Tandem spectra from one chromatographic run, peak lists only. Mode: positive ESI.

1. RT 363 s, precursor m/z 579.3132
579.3158=100
577.3326=25
576.3893=3
576.3189=11
435.3309=2
401.3205=2
335.2156=4
285.0224=4
210.0859=2
209.0777=3
127.1141=3
123.0834=2
123.0391=3
80.0619=2

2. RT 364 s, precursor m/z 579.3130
579.3129=100
577.3367=30
576.3915=3
576.3145=11
564.3751=2
559.3636=3
435.1988=5
391.2145=7
321.2464=4
301.1716=3
285.0213=5
211.0944=3
209.0732=7
150.0862=3

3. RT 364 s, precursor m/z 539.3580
539.3632=100
537.3378=92
536.3397=15
536.3143=11
505.3893=10
499.2585=9
334.7406=9
275.2017=9
271.2234=9
267.1512=15
167.1061=8
137.1379=11
115.0479=9
109.0639=10

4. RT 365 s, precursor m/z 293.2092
293.2082=100
271.0477=11
269.0820=9
264.1477=15
264.0920=10
262.1443=9
251.2144=9
247.0458=9
239.1369=13
189.1615=12
165.1637=10
123.0997=11
107.0898=13
79.0514=9

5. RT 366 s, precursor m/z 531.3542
531.3505=62
529.3472=75
513.3516=40
413.2498=20
387.2549=25
387.2339=35
371.2448=100
371.2057=18
369.2224=32
343.2482=30
245.1347=36
227.1244=35
201.1476=25
125.0970=29

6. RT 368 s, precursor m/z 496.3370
496.3427=100
494.3474=12
493.3788=10
493.3240=28
479.3425=15
371.0583=7
281.1881=7
245.1462=7
184.0736=62
181.0625=7
147.1181=8
145.1009=12
123.1134=8
104.1098=9

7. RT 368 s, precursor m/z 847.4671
847.4678=100
845.4852=10
845.4305=6
685.4097=8
659.3759=5
591.2278=19
547.2845=8
546.2745=7
437.2483=4
429.1741=9
423.2546=5
365.1120=6
347.0911=5
269.1819=5

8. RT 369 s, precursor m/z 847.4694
847.4658=100
845.4210=5
844.4724=4
685.4225=11
659.3582=10
591.2351=9
507.3184=5
455.3420=4
429.1882=7
420.2460=5
319.2240=5
289.1004=5
263.1272=4
203.1793=4

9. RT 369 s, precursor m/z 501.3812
499.3824=31
499.3316=19
498.3638=48
483.3658=15
264.1327=20
263.1263=100
245.1372=18
239.1272=13
235.1343=16
227.1305=17
219.1419=14
209.1200=12
171.1026=14
125.0981=18

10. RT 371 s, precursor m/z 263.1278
263.1252=100
261.1266=13
253.1530=9
251.1606=11
241.1741=6
241.1464=8
239.9930=7
238.1271=8
216.0779=6
208.0663=6
190.0929=7
189.0462=11
163.1103=8
121.1060=6

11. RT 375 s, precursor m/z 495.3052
493.3820=28
493.3219=100
493.2855=38
492.3594=24
478.3275=38
477.3245=30
477.2998=26
475.3801=24
455.3335=20
279.2266=22
217.1376=20
185.0735=20
184.0747=89
104.1099=24

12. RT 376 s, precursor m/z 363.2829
363.2831=100
361.2989=16
361.2336=17
361.1971=20
340.2061=22
338.7286=15
337.1469=15
317.1721=12
303.0958=12
226.0844=14
213.1651=13
213.0859=12
135.1003=13
133.0987=19

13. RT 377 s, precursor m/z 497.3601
497.3584=100
495.3358=44
494.3376=11
479.3348=4
478.3233=4
478.2944=3
477.3036=6
441.3479=5
249.1820=3
239.1267=4
185.0789=4
184.0718=26
166.0837=5
104.1081=10

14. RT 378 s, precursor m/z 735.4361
735.4274=100
733.5149=12
733.4139=50
732.4285=18
495.3294=11
442.2324=12
435.3416=11
435.2505=11
402.2698=14
319.2223=26
279.1741=12
261.1535=11
221.0794=14
145.0911=11

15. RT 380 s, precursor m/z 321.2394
321.2415=72
319.2838=7
319.2213=100
310.1991=5
305.2978=6
287.2327=7
275.2068=5
264.1519=6
263.2352=5
247.1590=5
187.0915=9
133.0356=5
105.0705=5
95.0834=5

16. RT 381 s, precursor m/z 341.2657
341.2697=100
339.2504=9
324.2893=6
323.2968=6
323.2577=9
279.2633=6
267.1400=8
255.2292=6
209.1559=8
191.1036=7
137.0925=7
121.1003=12
83.0925=9
81.0723=11

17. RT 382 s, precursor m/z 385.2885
348.2940=51
347.2910=82
335.1745=53
282.2812=89
237.1986=100
204.1726=53
183.1220=84
165.1599=49
148.0658=58
109.0971=76
107.0848=96
97.1088=55
95.0834=49
81.0730=73

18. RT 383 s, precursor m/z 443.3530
441.3286=100
441.2711=29
427.3488=63
426.3440=32
425.3339=54
409.3250=27
405.3198=30
391.3330=25
287.2379=30
283.2611=25
191.1374=28
173.0961=38
149.1314=35
123.1212=35

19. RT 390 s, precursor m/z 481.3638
481.3648=100
479.3296=26
479.2588=7
461.3053=7
461.2489=6
445.3507=7
421.3030=7
409.3070=8
293.2276=6
277.2411=6
247.0599=10
135.1150=10
123.1181=7
119.0857=9

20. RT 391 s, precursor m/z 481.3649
481.3634=100
479.4039=8
479.3242=43
478.3172=11
464.3840=8
439.3219=8
415.3481=7
251.1426=7
247.0740=10
163.0882=8
155.1094=7
153.0147=7
149.0954=12
123.0779=9

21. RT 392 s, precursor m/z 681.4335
681.4311=100
679.4329=29
679.3318=5
678.4389=11
678.3942=7
677.4164=5
663.4368=5
447.2906=5
381.2423=8
363.1983=5
321.2411=12
209.0739=5
163.1159=5
125.0938=6

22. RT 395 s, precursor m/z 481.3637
481.3674=100
479.3342=22
479.3089=26
478.3116=7
463.3502=9
443.3604=12
439.3170=15
314.6658=6
275.1384=7
203.1495=7
193.1213=14
187.0833=7
180.0638=9
133.1056=9

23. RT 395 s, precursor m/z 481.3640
481.3659=100
479.3234=20
478.3313=6
464.3503=4
461.3623=5
443.3557=5
440.3207=4
439.3227=7
418.3466=4
417.3289=12
411.3212=4
399.3253=4
189.1608=4
177.1296=4

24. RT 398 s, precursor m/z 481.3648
481.3645=100
479.4025=4
479.3144=11
478.3467=3
478.3019=2
465.3769=1
463.3410=1
461.3723=2
461.3138=1
443.3534=2
418.3493=1
417.3496=2
169.0981=2
165.1292=1

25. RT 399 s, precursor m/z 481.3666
481.3655=100
479.3125=11
478.3573=6
478.2932=3
462.3339=2
461.3195=4
435.3491=3
417.3316=2
399.3198=3
283.1736=5
211.1190=3
199.1537=2
121.0994=2
85.1018=2

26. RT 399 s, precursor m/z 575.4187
575.4137=100
573.3825=20
573.3381=13
572.3265=8
558.4152=9
414.3757=15
413.3846=20
413.2530=12
345.2155=8
317.1336=75
307.2209=10
285.1142=9
263.1239=31
219.1937=10

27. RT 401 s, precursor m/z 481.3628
481.3667=100
479.3689=3
479.3095=11
479.2724=3
478.2783=3
465.3749=4
462.3206=4
461.3246=16
460.3533=4
439.3209=4
435.3343=4
397.3508=4
397.3109=5
189.1357=3

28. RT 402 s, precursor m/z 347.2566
347.2590=100
323.1904=6
322.6754=6
303.1971=6
285.2144=4
252.1841=6
243.2131=6
237.0428=4
227.1030=5
207.1030=5
156.0249=5
133.1013=10
130.0397=6
119.0889=7

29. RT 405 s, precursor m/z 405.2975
405.2969=100
403.3187=13
403.2818=15
371.2879=4
347.2853=3
345.2723=4
322.2716=4
293.2245=4
289.1944=3
265.1750=4
248.2340=4
185.1379=4
137.1357=4
109.0995=4

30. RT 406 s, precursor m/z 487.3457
485.3277=47
484.3820=7
471.3281=9
470.3337=27
469.3298=100
442.3423=5
441.3417=5
423.3201=12
381.3172=5
247.0729=6
217.1925=7
163.1502=5
121.1005=7
120.9657=7

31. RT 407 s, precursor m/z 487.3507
485.3271=47
485.2876=18
485.1181=16
484.3386=12
471.3362=9
470.3355=24
469.3328=100
423.3225=18
367.2985=9
285.1804=8
217.1527=8
203.1801=9
127.1084=8
120.9653=10

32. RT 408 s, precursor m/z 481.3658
481.3643=100
479.4163=2
479.3485=21
479.3115=26
478.3595=3
465.3701=3
464.3697=3
444.3531=2
443.3914=2
443.3537=2
437.3115=2
286.1156=2
225.0437=2
119.0857=3

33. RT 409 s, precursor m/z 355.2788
355.2810=100
339.2645=2
336.2941=2
335.2881=3
335.2664=2
259.1626=2
185.1423=2
135.0813=2
111.0813=2
107.0844=2
97.0993=2
97.0645=3
95.0864=2
93.0704=3

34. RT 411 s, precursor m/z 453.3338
453.3405=100
451.3192=27
437.3457=9
435.3325=18
410.2592=9
325.2894=18
247.1756=9
233.1574=10
229.1602=13
173.0999=10
163.1079=11
151.1108=10
135.1217=8
95.0860=8

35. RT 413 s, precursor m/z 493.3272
493.3320=100
491.3701=55
491.3364=57
491.3136=61
490.3541=26
490.3175=9
476.3226=8
397.3718=8
389.2772=7
375.3098=8
209.1515=8
183.1147=8
121.0999=9
119.0529=8

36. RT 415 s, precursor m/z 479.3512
479.3481=100
477.3871=19
477.3593=17
477.3210=15
477.2911=11
476.3584=8
461.3505=7
459.3477=6
443.3554=5
441.3515=5
420.2415=5
414.3440=5
364.1645=5
165.1257=4

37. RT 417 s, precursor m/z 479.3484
479.3496=100
477.3860=12
477.3536=12
477.3161=22
476.3433=4
461.3245=3
459.3902=6
415.3124=5
326.2928=3
217.1261=4
215.1440=4
156.1071=3
123.1108=3
119.0803=4

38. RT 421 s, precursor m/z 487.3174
487.3240=100
485.3270=22
469.3518=10
467.3199=15
450.3038=21
449.3055=94
428.3839=10
428.3156=12
427.3203=22
383.2855=10
245.0549=25
233.0953=12
217.1626=14
81.0708=9

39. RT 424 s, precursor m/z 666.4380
666.4321=57
664.4030=3
663.4503=7
632.3913=3
477.3356=3
459.2242=2
449.3139=4
427.3138=2
413.3155=3
186.0770=3
185.0734=2
184.0737=100
124.9976=7
86.0862=3

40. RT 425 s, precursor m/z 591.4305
589.4259=26
588.4305=2
573.3782=2
430.3727=3
429.3720=7
413.3672=5
412.3653=38
411.3623=100
317.1638=2
281.2946=2
157.1025=6
147.1109=2
135.1197=2
127.0380=1

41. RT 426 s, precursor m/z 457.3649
457.3620=58
455.3520=100
441.3396=3
440.3601=11
439.3565=24
438.3457=5
437.3489=4
422.3496=5
421.3474=17
265.1892=3
187.1491=4
175.1471=3
159.1142=3
109.1011=3

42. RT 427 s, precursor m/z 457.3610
457.3569=100
455.3523=67
441.3604=3
440.3604=8
439.3568=16
438.3455=2
437.3416=9
422.3552=4
421.3472=14
255.1779=2
175.1483=4
173.1330=3
135.1171=4
133.0997=4

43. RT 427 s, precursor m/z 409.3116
409.3092=100
407.3450=22
407.3123=22
392.3407=7
391.3238=18
389.2982=10
367.2968=7
367.2395=7
344.2749=7
297.2259=6
198.1354=7
185.1552=7
185.0599=8
163.1469=6

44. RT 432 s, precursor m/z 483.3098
483.3164=59
481.3634=100
481.3293=65
480.3540=42
467.3768=10
443.3098=12
441.3293=12
375.1852=9
263.0706=11
261.0519=16
245.0560=21
147.1131=8
133.1032=8
121.1010=16

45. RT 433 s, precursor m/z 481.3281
481.3286=38
479.3482=100
479.3038=22
478.3434=9
461.4179=7
444.3565=11
443.3565=27
425.3827=6
390.3901=6
217.1495=7
159.1097=6
151.1087=6
143.0837=6
95.0861=12

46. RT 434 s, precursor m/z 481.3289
479.4240=7
479.3519=100
479.3112=33
478.3406=18
463.3202=13
461.3558=18
443.3490=25
415.3585=7
343.3049=8
301.2959=7
279.1191=7
255.0585=7
199.1458=8
125.0966=9

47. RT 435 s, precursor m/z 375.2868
375.2896=100
373.3681=5
361.3484=4
359.2913=5
331.7282=4
331.2734=5
311.1492=5
233.0380=6
219.1287=4
207.2067=5
207.1421=8
163.0769=4
160.1127=4
133.1047=5

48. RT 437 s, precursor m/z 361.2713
361.2708=100
353.8633=6
308.9212=5
247.1685=7
228.1259=10
223.0504=6
221.1529=5
189.0955=5
186.1345=8
183.1378=5
167.1118=9
155.0665=5
148.0711=5
135.0763=6

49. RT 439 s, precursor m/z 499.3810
497.4174=4
497.3600=100
496.3286=14
481.3386=5
479.3618=4
440.3188=7
439.3609=6
439.3178=9
421.3021=5
382.2808=7
381.2787=15
249.1857=8
191.1806=11
189.1637=11

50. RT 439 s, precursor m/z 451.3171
451.3184=100
449.3610=18
449.3102=23
448.3519=11
433.3780=9
433.3343=8
432.3615=11
431.3481=14
415.3464=9
403.3179=7
340.2711=8
293.2871=7
149.1000=7
111.0446=7

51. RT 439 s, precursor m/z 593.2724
593.2755=100
591.5941=11
591.3917=38
590.4327=17
477.4259=12
446.2085=19
431.1874=12
430.3753=12
310.3140=12
303.1958=11
295.2572=14
245.2284=17
167.1396=11
163.1060=11

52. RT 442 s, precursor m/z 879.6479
879.6531=17
509.3387=5
469.3326=5
463.3257=6
453.3349=12
452.3196=30
451.3185=100
449.3612=8
449.3141=8
448.3159=5
447.3416=5
447.3087=10
439.3137=8
433.3235=5

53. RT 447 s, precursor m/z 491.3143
491.3127=100
489.3593=59
488.3842=10
488.3136=5
480.3100=4
475.3287=5
470.3596=5
452.3237=10
451.3180=30
449.3061=6
445.3447=5
315.2399=6
186.1323=4
159.1212=8

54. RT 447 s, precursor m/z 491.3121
491.3129=100
489.3529=21
489.2939=9
488.3690=8
488.3487=8
475.3073=5
473.4091=6
471.3216=6
470.3587=5
451.3151=11
433.3124=6
425.3340=5
293.2104=5
193.1640=5

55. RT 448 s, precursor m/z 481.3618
481.3632=100
479.4072=3
479.3517=36
478.3393=18
465.3960=3
463.3769=3
461.3620=6
460.3558=3
443.3221=6
425.3408=4
421.3316=3
414.3458=3
386.3474=3
123.1173=4

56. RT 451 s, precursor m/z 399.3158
399.3198=100
397.3380=17
397.3116=15
397.2841=13
381.3484=19
381.3160=28
379.3376=16
341.2820=19
217.1984=21
165.1708=12
143.0690=36
125.0591=21
123.1182=15
97.0669=17

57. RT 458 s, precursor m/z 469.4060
469.4042=6
467.3521=10
467.3175=6
466.3360=8
451.3165=5
409.3904=6
359.1959=39
345.2138=8
248.0731=5
247.0695=100
233.0928=16
191.1784=13
120.9668=38
95.0845=6

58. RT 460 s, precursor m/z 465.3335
465.3334=100
463.3310=34
462.3240=6
449.3492=10
448.3250=9
447.3255=16
445.3687=11
427.3591=8
409.3445=6
407.3133=7
275.0547=6
171.1192=6
123.0405=13
95.0864=6

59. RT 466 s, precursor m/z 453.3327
453.3341=100
451.3442=15
451.3173=14
437.3349=9
435.3719=7
435.3324=8
427.3549=14
339.2324=11
227.1062=19
209.0923=9
129.1232=12
127.1092=7
111.1176=14
98.9840=47

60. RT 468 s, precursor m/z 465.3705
465.3684=100
463.3977=14
463.3336=40
462.3542=9
462.3083=12
451.3265=17
449.3637=30
445.3941=13
383.3256=11
371.3730=10
217.1497=9
209.1342=9
121.1007=13
95.0846=16
